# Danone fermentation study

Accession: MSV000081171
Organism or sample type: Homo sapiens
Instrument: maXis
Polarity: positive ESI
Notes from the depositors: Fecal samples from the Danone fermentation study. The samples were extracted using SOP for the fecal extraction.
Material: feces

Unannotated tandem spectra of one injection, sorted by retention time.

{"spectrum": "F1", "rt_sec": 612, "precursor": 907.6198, "mz": [99.0823,117.0887,885.1168,903.6223,904.1160,904.6141,905.0748,905.1385,905.6417,907.6131], "rel": [12,8,19,16,20,8,8,29,22,100]}

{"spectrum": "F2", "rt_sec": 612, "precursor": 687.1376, "mz": [87.0427,117.0909,186.1226,233.1749,305.8711,467.3088,679.4650,685.1466,685.4357,687.1378], "rel": [3,4,4,3,4,4,4,5,6,100]}

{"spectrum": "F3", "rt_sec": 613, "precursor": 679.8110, "mz": [117.0907,337.1045,338.1081,365.1358,366.1385,563.3782,676.7875,677.1226,677.4138,677.4579], "rel": [7,39,8,100,22,6,10,11,12,12]}

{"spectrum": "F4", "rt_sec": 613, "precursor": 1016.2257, "mz": [87.0446,563.3791,621.4207,679.4594,737.5062,853.5818,994.6801,995.1788,1013.7331,1016.2244], "rel": [50,23,27,21,23,19,27,23,19,100]}

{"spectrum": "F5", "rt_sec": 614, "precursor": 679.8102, "mz": [117.0907,337.1039,338.1103,365.1348,366.1376,467.3105,676.7886,677.1176,677.4125,677.4609], "rel": [13,43,7,100,20,7,7,14,18,10]}

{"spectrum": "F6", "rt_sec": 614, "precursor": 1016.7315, "mz": [87.0428,117.0935,203.1266,563.3775,737.4991,854.5833,911.6314,994.6805,1015.2148,1016.7296], "rel": [40,18,17,18,19,17,17,22,58,100]}

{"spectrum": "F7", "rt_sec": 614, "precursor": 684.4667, "mz": [117.0897,186.1249,305.8709,389.2536,438.2891,447.2948,505.3382,563.3757,621.4230,679.4632], "rel": [90,65,52,54,57,58,51,59,51,100]}

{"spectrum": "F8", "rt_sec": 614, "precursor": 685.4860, "mz": [87.0435,117.0906,247.8296,305.8750,389.2504,467.3084,505.3358,563.3765,621.4208,679.4653], "rel": [59,88,53,60,61,55,56,54,61,100]}

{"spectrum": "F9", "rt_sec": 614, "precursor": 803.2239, "mz": [233.1770,325.2176,467.3139,496.3293,795.5563,800.5582,800.8934,801.2367,801.5712,803.2220], "rel": [7,5,5,5,5,10,11,19,23,100]}

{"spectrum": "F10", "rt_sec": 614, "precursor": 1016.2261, "mz": [87.0431,621.4185,679.4577,737.5071,795.5383,853.5962,1013.2466,1013.7385,1014.2531,1016.2267], "rel": [31,19,20,28,23,21,25,23,22,100]}

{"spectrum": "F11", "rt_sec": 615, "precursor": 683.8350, "mz": [81.0312,117.0898,247.8298,365.1357,366.1411,389.2475,447.2932,467.3074,621.4194,679.4615], "rel": [60,100,64,65,74,64,76,74,61,80]}

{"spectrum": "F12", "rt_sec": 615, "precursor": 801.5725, "mz": [87.0442,117.0900,438.7942,447.2891,496.3273,525.8534,795.5504,799.5715,799.9070,801.5738], "rel": [33,31,24,22,36,24,30,31,24,100]}

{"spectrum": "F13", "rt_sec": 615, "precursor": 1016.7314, "mz": [87.0443,563.3749,621.4183,679.4638,737.5020,795.5401,969.6707,995.1835,1015.2098,1016.7359], "rel": [17,15,23,20,24,19,23,21,48,100]}

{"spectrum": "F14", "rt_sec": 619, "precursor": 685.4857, "mz": [117.0909,233.1730,247.8300,267.1779,325.2242,447.2937,496.3294,505.3366,621.4182,679.4655], "rel": [72,66,83,75,80,88,79,70,85,100]}

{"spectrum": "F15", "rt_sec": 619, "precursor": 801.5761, "mz": [87.0443,117.0911,175.1323,438.2912,447.2901,505.3460,563.3730,583.3947,795.5363,801.5663], "rel": [28,34,27,26,32,25,26,27,27,100]}

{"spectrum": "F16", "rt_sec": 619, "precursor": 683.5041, "mz": [117.0903,389.2563,438.2856,447.2927,467.3148,505.3343,563.3771,621.4203,663.4527,679.4603], "rel": [84,79,82,100,90,95,79,88,80,97]}

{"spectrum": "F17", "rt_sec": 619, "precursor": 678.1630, "mz": [117.0908,267.1755,337.1052,365.1368,366.1397,389.2499,409.2695,447.2909,495.2693,663.4553], "rel": [13,15,40,100,14,9,10,12,12,18]}

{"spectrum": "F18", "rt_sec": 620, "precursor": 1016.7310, "mz": [447.2951,563.3790,621.4183,679.4609,737.5036,795.5477,796.5538,853.5914,1015.2073,1016.7299], "rel": [14,18,15,13,14,12,11,16,22,100]}

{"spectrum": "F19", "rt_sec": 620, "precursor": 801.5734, "mz": [117.0886,438.2910,496.3298,525.3624,554.8768,679.4593,737.5052,795.5449,799.5963,801.5732], "rel": [29,26,29,27,27,23,25,48,33,100]}

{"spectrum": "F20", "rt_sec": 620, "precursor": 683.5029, "mz": [99.0797,365.1375,389.2552,409.2697,438.2862,447.2964,505.3352,621.4210,679.4597,680.4625], "rel": [46,53,61,59,47,60,67,47,100,44]}

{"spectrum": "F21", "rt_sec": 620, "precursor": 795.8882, "mz": [99.0800,115.0771,117.0920,157.1231,175.1328,409.2704,496.3281,554.3728,641.4287,793.4893], "rel": [36,30,41,31,38,30,32,38,31,100]}

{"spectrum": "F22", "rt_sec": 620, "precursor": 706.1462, "mz": [233.1757,365.1344,366.1404,505.3369,686.8040,687.1341,687.4744,687.8174,704.4734,706.1419], "rel": [5,100,23,4,20,23,27,7,4,20]}

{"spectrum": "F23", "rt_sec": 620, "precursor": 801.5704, "mz": [117.0896,447.3011,525.3525,525.8441,554.3714,737.4992,795.5439,799.5817,799.9125,801.5665], "rel": [18,18,15,14,18,15,23,14,27,100]}

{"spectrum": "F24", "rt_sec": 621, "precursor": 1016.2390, "mz": [505.3338,563.3740,621.4117,679.4560,737.5071,738.5082,795.5513,853.5765,854.5872,1016.2277], "rel": [22,34,31,32,27,27,28,33,22,100]}

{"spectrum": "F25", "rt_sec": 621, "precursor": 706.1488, "mz": [365.1354,366.1398,621.4040,686.8057,687.1390,687.4272,687.4718,687.8038,704.4922,706.1506], "rel": [100,12,4,32,37,4,11,16,5,40]}

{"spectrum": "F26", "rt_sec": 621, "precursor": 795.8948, "mz": [87.0420,117.0895,233.1731,389.2531,447.2941,496.3257,525.3509,670.4479,679.4581,793.4897], "rel": [27,44,30,34,46,45,33,28,34,100]}

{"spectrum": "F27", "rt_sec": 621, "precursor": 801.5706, "mz": [99.0805,117.0910,325.2176,467.3101,496.3310,583.3959,621.4236,737.4995,795.5509,801.5690], "rel": [12,12,14,14,13,16,13,12,21,100]}

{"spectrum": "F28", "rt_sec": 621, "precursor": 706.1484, "mz": [365.0856,365.1360,366.1419,686.8038,687.1337,687.4665,687.8046,704.1567,704.4680,706.1456], "rel": [4,100,14,33,22,14,5,5,15,28]}

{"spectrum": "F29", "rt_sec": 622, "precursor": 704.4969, "mz": [203.1241,337.1053,365.1368,366.1375,686.8091,687.1402,701.3923,702.4805,702.5137,704.4990], "rel": [5,6,100,20,14,13,7,5,6,13]}

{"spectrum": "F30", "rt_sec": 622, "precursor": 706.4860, "mz": [81.0308,337.1042,365.1369,366.1372,686.8036,687.1442,687.4794,704.4850,704.8281,706.4866], "rel": [6,7,100,22,20,19,16,10,6,46]}

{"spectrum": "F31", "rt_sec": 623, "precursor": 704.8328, "mz": [87.0446,226.9536,351.2188,365.1357,366.1382,389.2520,686.7977,687.1388,687.4683,704.8250], "rel": [9,6,7,100,22,5,10,18,6,7]}

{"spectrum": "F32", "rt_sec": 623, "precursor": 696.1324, "mz": [81.0306,87.0423,99.0803,267.3222,337.1056,389.2480,438.2894,692.4536,692.7994,696.1327], "rel": [22,27,19,15,21,18,27,14,24,100]}

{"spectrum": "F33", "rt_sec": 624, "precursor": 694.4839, "mz": [99.0773,101.0950,175.1322,229.1398,691.4654,691.7870,692.1327,692.4548,692.7984,694.4774], "rel": [18,23,20,16,82,24,17,100,51,26]}

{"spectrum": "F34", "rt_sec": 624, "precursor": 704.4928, "mz": [87.0430,99.0777,117.0908,287.1854,337.1010,365.1343,366.1371,686.7968,687.1302,702.4854], "rel": [10,7,10,7,7,100,26,14,18,8]}

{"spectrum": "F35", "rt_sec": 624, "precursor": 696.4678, "mz": [87.0441,283.2565,293.1967,409.2618,559.5148,679.4713,692.8001,693.4675,694.4764,696.4701], "rel": [15,8,7,15,9,13,7,11,18,100]}

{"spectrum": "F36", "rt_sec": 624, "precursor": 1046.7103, "mz": [87.0429,203.1304,253.1425,803.5480,930.6459,1018.6904,1023.6885,1044.2136,1044.7275,1046.7056], "rel": [18,7,8,9,8,14,9,25,30,100]}

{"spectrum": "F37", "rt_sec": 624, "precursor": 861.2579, "mz": [802.8927,803.2286,803.5513,803.8990,857.6666,858.6714,859.2721,859.6046,859.6987,861.2661], "rel": [40,53,22,17,31,23,16,23,9,100]}

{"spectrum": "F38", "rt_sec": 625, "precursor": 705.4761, "mz": [87.0438,99.0790,117.0889,302.2137,365.1352,366.1370,686.8036,687.1378,703.8134,705.4730], "rel": [11,5,6,6,100,12,10,8,12,59]}

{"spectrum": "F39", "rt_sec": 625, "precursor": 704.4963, "mz": [117.0908,175.1325,287.1936,365.1356,366.1409,467.3052,496.3248,583.4048,686.8042,702.5212], "rel": [8,6,6,100,15,6,6,7,9,8]}

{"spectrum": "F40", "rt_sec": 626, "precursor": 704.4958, "mz": [101.0969,115.0776,117.0887,186.1199,247.8329,365.1361,366.1407,679.4615,686.7949,704.4910], "rel": [7,7,7,9,8,100,17,7,10,18]}

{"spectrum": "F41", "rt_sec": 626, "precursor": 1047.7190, "mz": [117.0905,203.1202,861.2599,996.7117,1024.2175,1044.2197,1044.7411,1045.2646,1045.7412,1047.7115], "rel": [5,4,4,5,4,16,19,21,18,100]}

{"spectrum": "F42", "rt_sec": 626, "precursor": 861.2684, "mz": [559.5177,803.2230,803.5558,803.8774,804.2203,857.6698,858.6758,859.2811,859.6118,861.2654], "rel": [18,44,23,16,13,36,20,16,22,100]}

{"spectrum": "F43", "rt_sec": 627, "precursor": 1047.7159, "mz": [81.0306,87.0448,796.5583,911.6287,1023.7017,1044.2307,1044.7228,1045.2384,1045.7428,1047.7213], "rel": [3,11,3,3,3,8,13,17,13,100]}

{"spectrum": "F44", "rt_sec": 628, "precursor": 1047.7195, "mz": [87.0444,389.2538,505.3338,911.6194,1024.1823,1044.2504,1044.7236,1045.2500,1045.7545,1047.7233], "rel": [5,3,4,4,4,9,16,16,11,100]}

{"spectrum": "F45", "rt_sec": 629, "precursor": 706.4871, "mz": [87.0452,365.1375,366.1425,389.2505,438.2879,679.4553,704.1558,704.4966,704.8374,706.4877], "rel": [7,22,5,5,5,5,5,10,9,100]}

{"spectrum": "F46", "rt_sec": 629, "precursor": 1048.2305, "mz": [563.3772,737.4976,1024.2117,1044.2336,1044.7362,1045.2498,1045.7487,1046.2576,1046.7081,1048.2317], "rel": [5,4,5,7,17,14,12,7,60,100]}

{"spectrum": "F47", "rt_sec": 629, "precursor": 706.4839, "mz": [87.0433,99.0804,117.0908,244.1650,365.1353,366.1389,704.1534,704.4919,704.8317,706.4850], "rel": [4,2,5,3,16,3,4,10,9,100]}

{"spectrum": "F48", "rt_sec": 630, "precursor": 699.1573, "mz": [87.0431,233.1784,244.1653,248.1647,409.7719,559.5188,563.3710,696.1318,696.4738,696.8005], "rel": [44,40,42,39,36,53,47,100,78,63]}

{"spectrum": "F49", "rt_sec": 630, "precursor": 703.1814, "mz": [81.0317,87.0432,117.0895,267.1776,365.1361,389.2486,447.2924,496.8285,505.3348,679.4614], "rel": [21,38,24,21,100,24,21,25,25,22]}

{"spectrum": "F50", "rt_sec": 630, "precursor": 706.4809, "mz": [87.0435,117.0899,305.8698,365.1339,366.1388,438.2881,704.1479,704.4882,704.8303,706.4810], "rel": [4,3,4,12,3,3,4,8,7,100]}

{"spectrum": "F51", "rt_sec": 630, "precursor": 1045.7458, "mz": [87.0445,117.0897,233.1761,447.2782,737.4987,795.5453,796.5424,1024.1908,1044.2166,1045.7400], "rel": [39,20,25,17,31,17,19,23,49,100]}

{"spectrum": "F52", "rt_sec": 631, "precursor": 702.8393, "mz": [81.0307,87.0439,99.0794,117.0896,365.1356,389.2514,438.2838,505.3259,525.3521,621.4141], "rel": [47,62,62,77,100,65,58,65,52,75]}

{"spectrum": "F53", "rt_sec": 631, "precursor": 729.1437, "mz": [685.4346,686.4390,687.4449,706.1445,706.4758,706.8064,707.1550,707.4806,725.4988,727.4709], "rel": [100,64,14,36,66,34,38,13,12,46]}

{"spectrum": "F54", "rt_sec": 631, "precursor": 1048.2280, "mz": [737.5079,1023.7009,1024.1935,1044.2219,1044.7178,1045.2463,1045.7468,1046.2495,1046.7015,1048.2266], "rel": [2,2,3,8,7,12,12,8,30,100]}

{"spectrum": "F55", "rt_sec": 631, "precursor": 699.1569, "mz": [117.0911,175.1307,305.8723,389.2487,409.2660,447.2915,467.3037,621.4147,696.1308,696.4749], "rel": [78,50,53,98,62,89,100,57,52,69]}

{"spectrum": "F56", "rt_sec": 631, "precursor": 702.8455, "mz": [87.0438,117.0897,365.1320,380.2432,438.2876,447.2923,467.3074,563.3745,621.4162,679.4554], "rel": [57,69,100,52,54,61,53,60,58,62]}

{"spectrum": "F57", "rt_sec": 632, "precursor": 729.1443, "mz": [87.0441,685.4346,686.4390,687.4354,706.1483,706.4796,706.8194,707.1573,725.8208,727.4714], "rel": [24,100,32,14,87,98,80,38,14,68]}

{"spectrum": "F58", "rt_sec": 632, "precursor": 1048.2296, "mz": [87.0438,679.4629,1044.2245,1044.7246,1045.2499,1045.7518,1046.2532,1046.6158,1046.7053,1048.2289], "rel": [2,2,5,7,12,14,12,2,25,100]}

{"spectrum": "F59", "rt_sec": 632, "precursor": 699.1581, "mz": [117.0901,175.1304,186.1252,247.8293,389.2516,438.2840,447.2944,467.3112,621.4170,679.4546], "rel": [100,75,63,52,62,68,74,68,52,55]}

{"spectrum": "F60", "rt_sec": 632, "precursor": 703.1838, "mz": [117.0907,247.8285,305.8719,365.1355,389.2536,438.2889,447.2917,505.3335,621.4180,679.4631], "rel": [73,70,61,100,73,75,76,56,60,60]}

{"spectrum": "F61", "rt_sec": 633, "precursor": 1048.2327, "mz": [447.2887,737.5018,795.5453,1044.2190,1044.7349,1045.2549,1045.7538,1046.2582,1046.7046,1048.2336], "rel": [2,2,2,4,3,10,15,10,21,100]}

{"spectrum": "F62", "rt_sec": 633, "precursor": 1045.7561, "mz": [87.0435,621.4209,679.4648,680.4538,737.5015,795.5488,853.5843,911.6371,1044.2400,1045.7532], "rel": [57,35,40,21,35,20,28,34,29,100]}

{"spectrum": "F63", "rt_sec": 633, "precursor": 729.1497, "mz": [685.4373,686.4370,687.4313,706.1495,706.4882,706.8210,707.1519,707.4807,725.4904,727.4739], "rel": [100,52,21,78,89,64,41,20,36,35]}

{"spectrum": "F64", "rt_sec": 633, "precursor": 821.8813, "mz": [87.0431,802.8865,803.2213,803.5577,803.8958,818.5781,819.5810,819.9037,820.2390,821.8826], "rel": [32,48,100,46,36,11,13,48,43,99]}

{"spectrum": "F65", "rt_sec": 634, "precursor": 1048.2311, "mz": [505.3376,679.4600,853.5823,1044.2234,1044.7279,1045.2494,1045.7579,1046.2516,1046.7075,1048.2308], "rel": [2,3,2,2,3,12,13,10,17,100]}

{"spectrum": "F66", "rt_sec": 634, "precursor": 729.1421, "mz": [685.4352,686.4416,706.1519,706.4893,706.8238,707.1555,725.4938,725.8267,726.1659,727.4836], "rel": [70,43,95,100,81,36,35,23,20,38]}

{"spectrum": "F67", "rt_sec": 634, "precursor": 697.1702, "mz": [99.0795,157.1200,175.1325,244.1672,247.8302,438.2858,447.2950,467.8112,505.3391,679.4542], "rel": [78,63,88,69,72,100,80,89,71,67]}

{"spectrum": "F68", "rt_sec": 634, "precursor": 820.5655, "mz": [706.4781,706.8131,802.8877,803.2335,803.5457,806.5465,816.5674,818.5775,818.9310,820.5620], "rel": [33,44,96,100,97,45,48,74,34,52]}

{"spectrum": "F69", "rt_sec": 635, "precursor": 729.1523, "mz": [685.4395,686.4474,706.1545,706.4865,706.8260,707.1609,707.4882,725.4915,725.8264,727.4749], "rel": [66,28,100,99,59,25,15,21,30,41]}

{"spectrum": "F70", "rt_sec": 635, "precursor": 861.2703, "mz": [215.1455,802.8885,803.2303,803.5536,803.8936,853.5794,857.6826,859.2881,859.6179,861.2675], "rel": [8,22,23,24,16,7,16,17,18,100]}

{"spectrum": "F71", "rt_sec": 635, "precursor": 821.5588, "mz": [87.0441,802.8936,803.2263,803.5158,803.5756,803.8976,806.5591,818.5834,819.9048,821.5559], "rel": [18,53,71,12,25,15,13,15,18,100]}

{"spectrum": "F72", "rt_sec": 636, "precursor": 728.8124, "mz": [685.4340,686.4406,706.1490,706.4867,706.8219,707.1553,725.1577,725.4988,725.8195,726.1702], "rel": [51,37,90,100,49,27,30,40,32,12]}

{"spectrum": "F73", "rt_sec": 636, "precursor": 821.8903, "mz": [87.0433,229.1431,706.4972,802.8922,803.2250,803.5684,819.8819,819.9139,820.2451,821.8970], "rel": [12,10,11,62,31,26,13,17,25,100]}

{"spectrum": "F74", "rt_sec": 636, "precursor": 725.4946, "mz": [87.0444,337.1053,685.4405,686.4393,706.1553,706.4870,706.8192,707.1727,707.4940,725.4978], "rel": [16,17,76,37,90,100,42,21,14,56]}

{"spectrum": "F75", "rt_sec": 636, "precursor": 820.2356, "mz": [87.0425,677.4570,706.4821,802.8871,803.2300,816.0611,816.5547,817.5639,818.5923,820.2359], "rel": [42,24,32,100,54,38,46,33,38,64]}

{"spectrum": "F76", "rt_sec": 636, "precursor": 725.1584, "mz": [87.0451,685.4370,686.4475,687.4451,706.1550,706.4860,706.8245,707.1599,723.4965,725.1525], "rel": [14,100,23,16,72,93,54,18,18,83]}

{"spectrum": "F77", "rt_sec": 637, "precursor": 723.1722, "mz": [81.0314,303.9890,337.1051,685.4415,686.4365,706.1508,706.4825,720.4684,721.5036,721.6121], "rel": [15,10,23,100,39,34,32,13,26,12]}

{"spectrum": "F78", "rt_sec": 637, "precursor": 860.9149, "mz": [554.3813,802.8910,803.2216,803.5497,803.8947,804.2278,857.6725,858.6151,858.6646,859.2744], "rel": [22,95,93,100,34,23,64,36,26,92]}

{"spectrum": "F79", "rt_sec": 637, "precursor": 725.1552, "mz": [685.4393,686.4408,687.4529,706.1561,706.4876,706.8281,707.1669,723.1735,723.4995,725.1500], "rel": [73,31,15,60,100,44,14,13,27,75]}

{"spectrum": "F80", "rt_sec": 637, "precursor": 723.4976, "mz": [87.0457,177.1222,685.4398,686.4467,706.1518,706.4857,706.7539,706.8335,721.6288,723.5081], "rel": [22,12,100,22,55,41,13,12,12,40]}

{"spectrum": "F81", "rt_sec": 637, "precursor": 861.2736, "mz": [467.3082,554.3725,802.8876,803.2256,803.5561,803.9039,857.6793,859.2832,859.6085,861.2661], "rel": [5,7,20,30,23,12,9,12,19,100]}

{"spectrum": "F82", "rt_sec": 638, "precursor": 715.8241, "mz": [81.0315,337.1037,338.1103,445.2786,496.3315,711.8121,712.4858,713.4844,714.1661,715.8140], "rel": [10,22,15,14,11,17,15,12,15,100]}

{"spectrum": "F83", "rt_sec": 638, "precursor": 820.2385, "mz": [87.0447,337.1028,802.8950,803.2269,803.5621,803.9092,816.0686,816.5701,818.5738,820.2396], "rel": [30,21,61,99,21,20,33,21,40,100]}

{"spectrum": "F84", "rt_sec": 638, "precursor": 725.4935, "mz": [685.4368,686.4352,706.1531,706.4854,706.8250,707.1518,723.1721,723.4998,723.8345,725.4911], "rel": [67,31,79,93,47,27,21,35,15,100]}

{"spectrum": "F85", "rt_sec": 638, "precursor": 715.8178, "mz": [365.1362,438.2973,563.3804,712.1309,712.4303,712.4840,713.1505,713.8356,714.1527,715.8201], "rel": [7,7,9,10,8,15,8,7,8,100]}

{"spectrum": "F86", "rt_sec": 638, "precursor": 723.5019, "mz": [316.2017,447.2977,685.4338,686.4452,706.1508,706.4863,720.0125,721.1693,721.5133,723.5019], "rel": [19,17,100,43,52,68,16,14,20,36]}

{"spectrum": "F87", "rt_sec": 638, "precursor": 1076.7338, "mz": [101.0691,1047.7272,1048.2349,1048.7703,1049.2308,1073.2583,1073.7504,1074.2546,1074.7731,1076.7339], "rel": [16,67,41,19,23,36,28,29,17,100]}

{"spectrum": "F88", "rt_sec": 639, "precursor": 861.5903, "mz": [795.5551,802.8963,803.2141,803.5638,858.0762,858.6622,859.2667,859.6137,859.9334,861.5964], "rel": [11,21,21,28,13,12,18,34,28,100]}

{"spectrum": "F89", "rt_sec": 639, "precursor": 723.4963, "mz": [87.0444,233.1781,685.4339,686.4425,706.1514,706.4907,719.4971,721.5029,721.8412,723.4986], "rel": [38,15,100,30,53,21,19,39,18,64]}

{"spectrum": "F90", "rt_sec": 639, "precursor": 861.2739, "mz": [525.3629,621.4084,802.8998,803.2224,803.5542,803.8863,857.6890,859.2704,859.5984,861.2650], "rel": [7,5,8,19,11,6,6,7,9,100]}

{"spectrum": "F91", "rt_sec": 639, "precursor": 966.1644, "mz": [270.8858,365.1387,802.8867,804.2188,911.2712,957.3896,963.1944,963.7053,964.1700,966.1544], "rel": [12,18,14,20,12,12,21,26,13,100]}

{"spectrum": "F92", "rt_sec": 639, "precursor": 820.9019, "mz": [87.0429,802.8932,803.2166,803.5554,803.8889,806.2070,806.5422,818.5833,818.8724,820.8967], "rel": [51,54,100,50,42,33,30,62,31,50]}

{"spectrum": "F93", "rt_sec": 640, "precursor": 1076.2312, "mz": [87.0450,706.4833,1047.7246,1048.2206,1048.7623,1052.7111,1073.2450,1073.7415,1074.2461,1076.2291], "rel": [7,5,8,9,5,6,21,15,9,100]}

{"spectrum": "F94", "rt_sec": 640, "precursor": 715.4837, "mz": [117.0886,295.8555,337.1043,466.3008,563.3833,711.7958,712.1448,712.4753,713.8456,715.4769], "rel": [21,20,45,24,19,20,38,33,22,100]}

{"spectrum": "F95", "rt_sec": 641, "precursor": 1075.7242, "mz": [87.0440,203.1276,337.1039,1047.7194,1048.2562,1052.7339,1053.7292,1073.2516,1073.7511,1075.7292], "rel": [14,10,6,11,9,9,6,42,35,100]}

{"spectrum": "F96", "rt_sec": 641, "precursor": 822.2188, "mz": [87.0448,117.0906,802.8837,803.2192,803.5485,803.8894,819.8953,820.2366,820.5691,822.2271], "rel": [14,11,28,36,14,10,21,32,29,100]}

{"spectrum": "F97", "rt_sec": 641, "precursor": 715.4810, "mz": [81.0329,117.0927,175.1343,337.1055,711.8133,712.4763,713.1540,713.4951,713.8364,715.4818], "rel": [22,19,25,20,34,27,20,19,22,100]}

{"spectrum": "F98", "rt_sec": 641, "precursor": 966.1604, "mz": [87.0421,803.5630,943.1470,943.6613,961.6844,962.1488,963.2175,963.6829,964.1802,966.1616], "rel": [14,14,17,18,15,14,15,18,22,100]}

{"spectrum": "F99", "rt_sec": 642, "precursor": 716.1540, "mz": [87.0433,117.0917,145.0869,295.8546,337.1078,713.4793,713.8432,714.1656,714.4937,716.1526], "rel": [32,28,21,23,18,23,23,20,31,100]}

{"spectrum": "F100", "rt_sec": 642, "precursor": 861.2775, "mz": [175.1344,467.3063,679.4754,802.8838,803.2222,803.5544,858.5701,859.2770,859.6151,861.2652], "rel": [6,6,6,9,23,12,5,12,20,100]}
